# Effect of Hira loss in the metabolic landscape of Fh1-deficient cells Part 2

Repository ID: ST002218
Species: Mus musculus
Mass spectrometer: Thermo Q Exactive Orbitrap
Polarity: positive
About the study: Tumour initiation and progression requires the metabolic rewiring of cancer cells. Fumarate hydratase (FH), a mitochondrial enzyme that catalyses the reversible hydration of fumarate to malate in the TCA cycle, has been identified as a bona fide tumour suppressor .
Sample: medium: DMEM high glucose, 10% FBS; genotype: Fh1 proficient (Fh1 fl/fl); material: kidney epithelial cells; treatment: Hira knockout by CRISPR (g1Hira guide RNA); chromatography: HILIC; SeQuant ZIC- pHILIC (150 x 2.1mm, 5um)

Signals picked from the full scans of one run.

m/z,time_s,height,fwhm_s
84.285,75,3.1e6,15
692.559,75,2.6e6,15
84.284,75,2.2e6,14
502.317,75,1.7e6,16
796.584,75,1.5e6,13
391.285,76,8.3e7,15
704.523,76,2.3e7,16
703.575,76,2.1e7,18
706.539,76,1.9e7,16
744.590,76,1.8e7,16
149.024,76,1.1e7,18
716.559,76,6.3e6,18
701.559,76,5.2e6,16
774.599,76,4.2e6,16
84.508,76,3.3e6,14
797.624,76,3.3e6,15
774.635,76,3.2e6,14
690.543,76,3.0e6,15
678.507,76,3.0e6,16
650.397,76,2.4e6,15
818.603,76,2.2e6,10
694.423,76,1.6e6,14
672.410,76,1.6e6,16
546.401,76,1.5e6,13
458.348,76,1.5e6,14
502.375,76,1.5e6,14
800.615,76,1.5e6,15
764.523,76,1.4e6,13
84.619,76,1.3e6,14
190.050,78,2.0e6,18
584.357,79,1.7e6,18
369.352,79,1.6e6,11
675.544,79,1.4e6,18
279.159,80,4.3e6,16
540.331,80,1.5e6,16
650.898,80,1.4e6,15
408.369,81,6.1e6,16
391.342,81,3.2e6,18
628.383,81,2.4e6,14
562.344,81,1.9e6,15
436.400,81,1.4e6,16
311.186,81,1.2e6,9
414.285,83,6.3e7,14
397.259,83,2.0e7,14
267.123,83,6.5e6,14
434.384,83,2.5e6,19
606.370,83,2.1e6,15
584.858,83,1.3e6,13
259.169,83,1.2e6,14
341.196,84,2.0e7,15
285.133,84,7.6e6,14
323.185,84,2.2e6,14
692.407,84,1.8e6,11
522.356,85,5.1e6,14
524.372,85,3.5e6,15
235.154,85,2.5e6,9
101.060,85,1.9e6,11
255.159,85,1.3e6,7
163.075,87,4.2e6,10
604.354,87,3.5e6,10
648.380,87,2.6e6,11
376.176,87,2.6e6,11
358.223,87,2.2e6,14
476.307,87,1.7e6,13
228.196,87,1.4e6,11
496.340,88,8.3e6,13
251.185,88,6.3e6,9
207.159,88,4.6e6,9
239.128,88,3.4e6,10
560.328,88,3.0e6,10
192.138,88,2.6e6,9
494.325,88,2.5e6,13
520.333,88,1.6e6,13
516.302,89,3.1e6,9
432.280,89,2.2e6,10
371.327,90,2.6e6,10
388.254,90,2.5e6,9
472.275,90,2.5e6,9
244.191,90,2.1e6,6
226.180,90,1.9e6,8
272.258,90,1.8e6,8
191.128,90,1.5e6,6
343.295,92,1.8e7,8
193.143,92,1.1e7,6
344.228,92,3.8e6,6
179.128,92,2.3e6,5
210.170,92,2.2e6,6
428.249,92,1.6e6,8
117.091,92,1.4e6,8
240.232,92,1.3e6,8
190.090,93,8.7e6,5
300.201,93,4.6e6,5
315.264,93,3.3e6,5
165.112,93,2.0e6,4
283.175,93,1.5e6,5
176.074,94,2.8e7,4
162.058,94,2.1e7,4
195.123,94,5.6e6,5
239.139,94,5.5e6,6
239.149,94,4.6e6,5
